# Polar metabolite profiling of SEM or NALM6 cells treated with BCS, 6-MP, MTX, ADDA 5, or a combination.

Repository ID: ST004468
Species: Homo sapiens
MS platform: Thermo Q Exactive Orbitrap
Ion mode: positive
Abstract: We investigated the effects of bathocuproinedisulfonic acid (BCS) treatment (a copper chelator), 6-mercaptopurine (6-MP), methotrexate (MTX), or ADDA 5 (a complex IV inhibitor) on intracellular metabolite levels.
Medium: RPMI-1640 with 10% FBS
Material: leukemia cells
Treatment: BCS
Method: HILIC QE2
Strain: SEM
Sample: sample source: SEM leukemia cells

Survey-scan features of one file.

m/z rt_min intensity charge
344.097 7.87 1.5e5 -
360.092 7.87 1.4e5 -
144.065 7.89 1.0e6 -
663.069 7.89 3.2e5 -
379.087 7.89 2.9e5 -
318.129 7.89 1.8e5 -
374.069 7.89 1.4e5 -
381.091 7.89 1.4e5 -
198.185 7.89 1.4e5 -
359.108 7.92 1.1e6 1
236.076 7.92 1.1e6 -
371.107 7.92 1.9e5 -
191.038 7.92 1.8e5 -
300.069 7.92 1.6e5 -
212.055 7.94 4.4e5 -
236.014 7.94 3.2e5 -
330.081 7.94 2.3e5 -
339.081 7.94 2.2e5 -
406.097 7.94 1.8e5 -
452.103 7.94 1.3e5 -
347.107 7.97 5.7e5 -
370.074 7.97 2.1e5 -
362.086 7.97 1.7e5 -
395.101 7.97 1.7e5 -
395.071 7.97 1.7e5 -
170.096 7.97 1.6e5 -
352.087 7.97 1.4e5 -
173.092 7.99 7.4e5 -
243.097 7.99 6.5e5 -
385.127 7.99 5.5e5 -
198.089 7.99 3.5e5 -
444.124 7.99 2.4e5 -
146.081 7.99 2.3e5 -
413.064 7.99 1.8e5 -
468.070 7.99 1.8e5 -
161.096 7.99 1.4e5 -
455.087 7.99 1.4e5 -
403.097 8.01 9.3e5 -
346.087 8.01 5.0e5 -
311.107 8.01 1.7e5 -
373.024 8.01 1.7e5 -
811.135 8.01 1.5e5 -
172.060 8.04 1.5e6 1
376.134 8.04 3.3e5 -
448.119 8.04 3.1e5 -
168.065 8.04 3.1e5 -
367.016 8.04 2.9e5 -
244.129 8.04 2.9e5 -
242.113 8.04 2.6e5 -
220.101 8.04 2.6e5 -
223.071 8.04 2.0e5 -
163.133 8.04 1.3e5 -
189.051 8.04 1.3e5 -
245.076 8.06 1.4e6 1
286.103 8.06 8.3e5 -
348.092 8.06 7.5e5 -
280.102 8.06 4.6e5 -
247.128 8.06 4.4e5 -
224.076 8.06 2.0e5 -
239.148 8.06 1.5e5 -
123.100 8.06 1.4e5 -
417.113 8.09 7.8e5 1
810.131 8.09 5.2e5 -
384.091 8.09 4.2e5 -
237.108 8.09 4.0e5 -
572.117 8.09 2.6e5 -
442.108 8.09 1.8e5 -
178.159 8.09 1.6e5 -
368.108 8.09 1.5e5 -
404.101 8.09 1.5e5 -
75.026 8.09 1.4e5 -
474.082 8.09 1.4e5 -
172.067 8.11 1.4e6 -
377.118 8.11 7.8e5 -
203.056 8.11 4.6e5 -
278.026 8.11 3.1e5 -
422.031 8.11 2.3e5 -
167.052 8.11 2.0e5 -
753.098 8.11 1.9e5 -
426.987 8.11 1.6e5 -
334.112 8.14 3.0e5 -
74.024 8.14 2.5e5 -
154.043 8.14 2.5e5 -
426.096 8.14 2.2e5 -
416.129 8.14 1.9e5 -
388.134 8.14 1.8e5 -
163.071 8.14 1.5e5 -
305.134 8.14 1.4e5 -
271.092 8.16 1.3e6 1
122.096 8.16 1.2e6 -
230.066 8.16 1.1e6 -
186.076 8.16 1.0e6 -
140.071 8.16 5.6e5 -
356.108 8.16 3.5e5 -
181.058 8.16 2.8e5 -
158.081 8.16 2.3e5 -
375.083 8.16 2.2e5 -
354.082 8.16 1.9e5 -
95.060 8.16 1.5e5 -
197.092 8.16 1.5e5 -
166.061 8.16 1.4e5 -
216.050 8.19 7.5e5 -
295.113 8.19 7.2e5 -
279.118 8.19 4.4e5 -
186.053 8.19 4.0e5 -
215.055 8.19 2.5e5 -
81.045 8.19 2.5e5 -
313.066 8.19 2.2e5 -
138.032 8.19 2.0e5 -
147.092 8.19 1.8e5 -
133.079 8.19 1.6e5 -
123.055 8.21 1.5e6 -
149.034 8.21 1.1e6 -
344.090 8.21 9.4e5 -
109.040 8.21 7.6e5 -
204.063 8.21 5.3e5 -
243.047 8.21 4.1e5 -
111.055 8.21 4.0e5 -
277.199 8.21 2.3e5 -
221.065 8.21 1.7e5 -
169.061 8.23 7.1e5 -
269.076 8.23 5.6e5 -
151.050 8.23 4.6e5 -
227.102 8.23 4.5e5 -
272.087 8.23 4.2e5 -
185.049 8.23 3.0e5 -
168.042 8.23 3.0e5 -
264.107 8.23 2.9e5 -
205.090 8.23 2.9e5 -
291.021 8.23 2.0e5 -
242.077 8.23 1.8e5 -
399.250 8.23 1.7e5 -
357.092 8.23 1.5e5 -
421.334 8.23 1.4e5 -
190.050 8.23 1.3e5 -
173.021 8.26 8.5e5 -
98.984 8.26 5.6e5 -
244.081 8.26 3.4e5 -
279.159 8.26 2.4e5 -
303.118 8.26 2.4e5 -
88.039 8.26 2.2e5 -
318.092 8.26 2.2e5 -
364.123 8.26 2.0e5 -
306.014 8.26 1.8e5 -
347.089 8.26 1.8e5 -
246.097 8.26 1.8e5 -
231.145 8.26 1.4e5 -
207.097 8.26 1.4e5 -
438.100 8.28 1.5e6 1
192.041 8.28 5.0e5 -
129.066 8.28 4.1e5 -
180.087 8.28 2.9e5 -
390.113 8.28 2.6e5 -
366.115 8.28 2.6e5 -
140.011 8.28 1.9e5 -
236.076 8.31 1.5e6 -
160.060 8.31 1.0e6 -
199.071 8.31 8.5e5 -
305.001 8.31 7.4e5 -
259.092 8.31 7.4e5 -
373.123 8.31 4.7e5 -
300.994 8.31 4.6e5 -
303.049 8.31 4.2e5 -
150.066 8.31 2.8e5 -
315.118 8.31 2.8e5 -
472.109 8.31 2.6e5 -
238.082 8.31 2.6e5 -
298.093 8.31 2.3e5 -
236.150 8.31 2.2e5 -
413.062 8.31 2.0e5 -
213.160 8.31 1.8e5 -
344.994 8.31 1.7e5 -
211.947 8.31 1.7e5 -
407.129 8.31 1.6e5 -
133.069 8.31 1.6e5 -
161.096 8.31 1.6e5 -
190.071 8.33 1.1e6 -
304.113 8.33 9.1e5 -
143.045 8.33 9.0e5 -
315.080 8.33 8.4e5 -
181.061 8.33 4.4e5 -
262.103 8.33 4.3e5 -
332.108 8.33 3.1e5 -
290.098 8.33 2.8e5 -
125.034 8.33 2.3e5 -
193.047 8.33 2.2e5 -
374.118 8.33 2.2e5 -
331.043 8.33 2.2e5 -
340.113 8.33 2.1e5 -
360.111 8.33 2.1e5 -
260.113 8.33 1.9e5 -
452.103 8.33 1.9e5 -
163.050 8.33 1.8e5 -
666.131 8.36 1.2e6 1
305.097 8.36 1.1e6 -
74.096 8.36 8.4e5 -
177.050 8.36 3.1e5 -
416.083 8.36 2.0e5 -
542.107 8.36 1.8e5 -
231.050 8.36 1.7e5 -
332.075 8.36 1.6e5 -
306.263 8.36 1.5e5 -
198.185 8.36 1.4e5 -
319.124 8.38 9.5e5 -
381.053 8.38 7.0e5 -
463.118 8.38 5.4e5 -
192.059 8.38 5.4e5 -
241.082 8.38 4.9e5 -
361.086 8.38 2.3e5 -
550.114 8.38 2.3e5 -
312.082 8.38 2.1e5 -
399.087 8.38 1.9e5 -
337.076 8.38 1.4e5 -
276.195 8.40 9.5e5 -
216.086 8.40 7.9e5 -
408.133 8.40 3.7e5 -
275.134 8.40 2.8e5 -
288.118 8.40 1.7e5 -
226.180 8.43 8.3e5 -
261.071 8.43 7.2e5 -
319.113 8.43 4.9e5 -
291.082 8.43 4.0e5 -
349.087 8.43 2.6e5 -
488.150 8.43 2.4e5 -
445.108 8.43 2.3e5 -
282.118 8.43 2.1e5 -
236.014 8.43 2.0e5 -
247.140 8.43 1.6e5 -
306.101 8.43 1.6e5 -
410.082 8.45 8.7e5 -
563.110 8.45 7.6e5 -
140.034 8.45 7.0e5 -
214.091 8.45 6.9e5 -
192.043 8.45 5.8e5 -
397.073 8.45 4.4e5 -
332.060 8.45 3.9e5 -
243.061 8.45 3.9e5 -
345.103 8.45 3.7e5 -
357.081 8.45 3.5e5 -
270.060 8.45 3.0e5 -
147.040 8.45 3.0e5 -
349.076 8.45 2.9e5 -
138.019 8.45 2.8e5 -
322.105 8.45 2.5e5 -
407.020 8.45 2.4e5 -
246.108 8.45 2.3e5 -
195.061 8.45 2.1e5 -
160.024 8.45 2.0e5 -
327.081 8.45 1.9e5 -
333.092 8.48 7.4e5 -
415.080 8.48 7.1e5 -
285.071 8.48 5.1e5 -
223.092 8.48 4.0e5 -
380.118 8.48 3.8e5 -
112.039 8.48 3.4e5 -
404.129 8.48 3.4e5 -
513.146 8.48 3.2e5 -
343.113 8.48 2.9e5 -
193.047 8.48 2.7e5 -
245.113 8.48 2.7e5 -
338.341 8.48 2.5e5 -
291.051 8.48 2.4e5 -
234.077 8.48 2.3e5 -
513.120 8.48 1.9e5 -
214.082 8.48 1.7e5 -
110.024 8.48 1.7e5 -
136.039 8.48 1.6e5 -
292.113 8.50 1.6e6 -
262.092 8.50 1.5e6 -
265.102 8.50 1.3e6 -
166.071 8.50 1.3e6 -
130.050 8.50 1.3e6 -
239.066 8.50 1.3e6 -
183.076 8.50 9.6e5 -
364.098 8.50 9.5e5 -
246.060 8.50 9.0e5 -
192.108 8.50 8.3e5 -
173.092 8.50 7.5e5 -
153.066 8.50 6.8e5 -
288.070 8.50 6.2e5 -
128.034 8.50 6.1e5 -
182.081 8.50 5.9e5 -
239.139 8.50 5.5e5 -
346.123 8.50 4.8e5 -
286.055 8.50 4.8e5 -
158.045 8.50 4.4e5 -
335.107 8.50 4.3e5 -
372.139 8.50 4.0e5 -
186.040 8.50 3.9e5 -
320.097 8.50 3.2e5 -
362.107 8.50 3.1e5 -
272.039 8.50 2.9e5 -
378.102 8.50 2.7e5 -
232.093 8.50 2.4e5 -
100.039 8.50 2.3e5 -
124.039 8.50 2.2e5 -
357.139 8.50 2.2e5 -
233.113 8.50 1.9e5 -
301.066 8.50 1.9e5 -
228.098 8.50 1.8e5 -
253.081 8.50 1.6e5 -
424.108 8.50 1.6e5 -
360.091 8.50 1.5e5 -
214.032 8.53 1.5e6 -
171.113 8.53 1.1e6 -
150.076 8.53 1.1e6 -
228.061 8.53 6.5e5 -
405.113 8.53 4.9e5 -
277.074 8.53 3.8e5 -
308.097 8.53 3.1e5 -
345.092 8.53 3.0e5 -
200.055 8.53 2.8e5 -
256.263 8.53 1.7e5 -
135.055 8.53 1.5e5 -
220.081 8.55 1.5e6 -
208.081 8.55 1.4e6 -
164.055 8.55 1.0e6 -
142.050 8.55 1.0e6 -
318.081 8.55 8.1e5 -
316.064 8.55 7.9e5 -
302.098 8.55 6.1e5 -
291.068 8.55 5.5e5 -
143.056 8.55 5.2e5 -
314.084 8.55 4.6e5 -
337.030 8.55 4.6e5 -
292.065 8.55 4.5e5 -
176.055 8.55 4.3e5 -
346.056 8.55 4.2e5 -
464.083 8.55 3.6e5 -
401.213 8.55 3.4e5 -
234.061 8.55 3.3e5 -
401.068 8.55 3.3e5 -
334.075 8.55 2.8e5 -
301.053 8.55 2.8e5 -
345.042 8.55 2.7e5 -
300.070 8.55 2.6e5 -
279.090 8.55 2.2e5 -
352.123 8.55 2.2e5 -
337.095 8.55 2.0e5 -
284.097 8.55 1.8e5 -
434.093 8.55 1.7e5 -
361.076 8.55 1.6e5 -
266.086 8.57 1.5e6 -
206.066 8.57 1.2e6 -
175.071 8.57 7.8e5 -
227.066 8.57 7.7e5 -
344.108 8.57 6.4e5 -
147.076 8.57 6.4e5 -
392.118 8.57 4.9e5 -
456.070 8.57 4.6e5 -
419.315 8.57 4.4e5 -
297.069 8.57 3.8e5 -
118.050 8.57 3.4e5 -
182.045 8.57 3.4e5 -
307.113 8.57 3.3e5 -
354.102 8.57 2.9e5 -
267.118 8.57 2.6e5 -
172.024 8.57 2.5e5 -
351.102 8.57 2.5e5 -
364.067 8.57 2.4e5 -
343.075 8.57 2.2e5 -
663.452 8.57 1.9e5 -
246.001 8.57 1.9e5 -
257.065 8.57 1.9e5 -
143.034 8.57 1.9e5 -
207.061 8.57 1.8e5 -
379.134 8.57 1.7e5 -
104.071 8.60 1.0e6 -
206.102 8.60 1.0e6 -
146.045 8.60 9.9e5 -
273.071 8.60 6.9e5 -
129.018 8.60 5.9e5 -
184.024 8.60 5.7e5 -
218.066 8.60 4.8e5 -
283.049 8.60 4.6e5 -
157.013 8.60 4.1e5 -
389.055 8.60 3.6e5 -
189.051 8.60 3.6e5 -
260.087 8.60 3.5e5 -
375.198 8.60 3.3e5 -
315.068 8.60 3.2e5 -
336.139 8.60 2.5e5 -
139.002 8.60 2.5e5 -
375.102 8.60 2.4e5 -
312.092 8.60 2.0e5 -
316.102 8.60 1.9e5 -
366.102 8.60 1.9e5 -
444.055 8.62 1.5e6 -
332.095 8.62 1.3e6 -
336.052 8.62 1.2e6 -
349.123 8.62 1.1e6 -
501.053 8.62 9.2e5 -
209.077 8.62 9.2e5 -
497.059 8.62 8.5e5 -
210.061 8.62 8.5e5 -
342.043 8.62 8.2e5 -
179.040 8.62 8.1e5 -
719.056 8.62 8.0e5 -
177.043 8.62 7.8e5 -
137.071 8.62 7.2e5 -
